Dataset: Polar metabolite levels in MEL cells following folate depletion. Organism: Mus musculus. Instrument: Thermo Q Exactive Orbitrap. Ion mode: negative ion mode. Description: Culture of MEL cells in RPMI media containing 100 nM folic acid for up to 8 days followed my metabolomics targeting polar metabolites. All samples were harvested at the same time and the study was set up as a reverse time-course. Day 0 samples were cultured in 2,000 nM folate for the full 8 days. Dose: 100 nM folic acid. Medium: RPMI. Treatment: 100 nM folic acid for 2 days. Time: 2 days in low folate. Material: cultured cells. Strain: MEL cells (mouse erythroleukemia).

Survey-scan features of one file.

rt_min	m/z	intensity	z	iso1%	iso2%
7.89	100.041	6.8e4	-	-	-
7.89	135.045	5.1e4	-	-	-
7.89	112.936	4.5e4	-	-	-
7.89	187.062	3.7e4	-	-	-
7.89	171.030	3.6e4	-	-	-
7.89	364.987	2.9e4	-	-	-
7.89	164.057	2.8e4	-	-	-
7.89	213.187	2.8e4	-	-	-
7.89	190.934	2.6e4	-	-	-
7.93	170.997	1.2e5	-	-	-
7.93	245.044	8.8e4	-	-	-
7.93	234.697	6.2e4	-	-	-
7.93	282.253	4.8e4	-	-	-
7.93	166.044	4.4e4	-	-	-
7.93	503.197	4.2e4	1	36	-
7.93	205.160	3.7e4	-	-	-
7.93	296.027	3.1e4	-	-	-
7.93	156.067	3.1e4	-	-	-
7.93	354.962	3.0e4	-	-	-
7.93	216.016	3.0e4	-	-	-
7.93	231.013	2.6e4	-	-	-
7.96	218.031	3.8e5	-	-	-
7.96	425.059	1.9e5	1	22	-
7.96	344.037	1.8e5	-	-	-
7.96	259.005	1.5e5	-	-	-
7.96	381.544	1.1e5	-	-	-
7.96	830.100	9.0e4	1	43	-
7.96	144.007	8.9e4	-	-	-
7.96	129.024	8.6e4	-	-	-
7.96	127.040	8.3e4	-	-	-
7.96	393.536	7.4e4	-	-	-
7.96	151.997	6.0e4	-	-	-
7.96	367.053	5.0e4	-	-	-
7.96	238.128	4.0e4	-	-	-
7.96	89.794	3.8e4	-	-	-
7.96	323.063	3.3e4	-	-	-
7.96	127.077	2.8e4	-	-	-
8.00	116.960	3.3e5	-	-	-
8.00	248.701	2.2e5	-	-	-
8.00	121.030	1.9e5	-	-	-
8.00	414.542	1.6e5	1	29	-
8.00	137.941	6.9e4	-	-	-
8.00	364.120	6.3e4	-	-	-
8.00	215.013	5.7e4	-	-	-
8.00	369.100	5.2e4	-	-	-
8.00	121.041	4.9e4	-	-	-
8.00	227.079	4.8e4	-	-	-
8.00	189.041	4.3e4	-	-	-
8.00	126.020	4.2e4	-	-	-
8.00	107.934	4.0e4	-	-	-
8.00	176.029	3.6e4	-	-	-
8.00	386.036	3.5e4	-	-	-
8.00	185.082	3.4e4	-	-	-
8.00	147.067	2.9e4	-	-	-
8.04	172.958	4.7e5	-	-	-
8.04	264.055	4.1e5	1	12	-
8.04	382.064	1.4e5	-	-	-
8.04	130.051	1.2e5	-	-	-
8.04	94.993	1.1e5	-	-	-
8.04	399.101	1.1e5	-	-	-
8.04	262.094	9.4e4	-	-	-
8.04	398.059	8.9e4	-	-	-
8.04	129.015	8.3e4	-	-	-
8.04	134.047	7.9e4	-	-	-
8.04	402.062	7.9e4	-	-	-
8.04	174.017	7.8e4	-	-	-
8.04	360.073	6.8e4	-	-	-
8.04	300.040	6.3e4	-	-	-
8.04	220.065	5.6e4	-	-	-
8.04	159.067	5.2e4	-	-	-
8.04	456.083	4.7e4	-	-	-
8.04	122.025	4.7e4	-	-	-
8.04	315.024	4.6e4	-	-	-
8.04	219.035	4.4e4	-	-	-
8.04	250.948	4.3e4	-	-	-
8.04	253.093	4.2e4	-	-	-
8.04	127.898	3.9e4	-	-	-
8.04	379.070	3.9e4	-	-	-
8.04	147.037	3.8e4	-	-	-
8.04	314.031	3.3e4	-	-	-
8.04	410.060	3.0e4	-	-	-
8.04	226.182	2.7e4	-	-	-
8.08	250.094	9.2e4	-	-	-
8.08	322.051	4.4e4	-	-	-
8.08	166.997	4.2e4	-	-	-
8.08	127.052	3.9e4	-	-	-
8.08	189.077	3.1e4	-	-	-
8.08	144.067	3.0e4	-	-	-
8.08	348.980	2.7e4	-	-	-
8.12	111.020	4.9e5	-	-	-
8.12	156.944	8.9e4	-	-	-
8.12	140.966	7.9e4	-	-	-
8.12	87.020	4.6e4	-	-	-
8.12	138.988	4.0e4	-	-	-
8.12	252.995	3.7e4	-	-	-
8.12	389.987	3.3e4	-	-	-
8.12	80.012	3.3e4	-	-	-
8.12	230.999	3.0e4	-	-	-
8.12	129.059	3.0e4	-	-	-
8.12	88.012	2.9e4	-	-	-
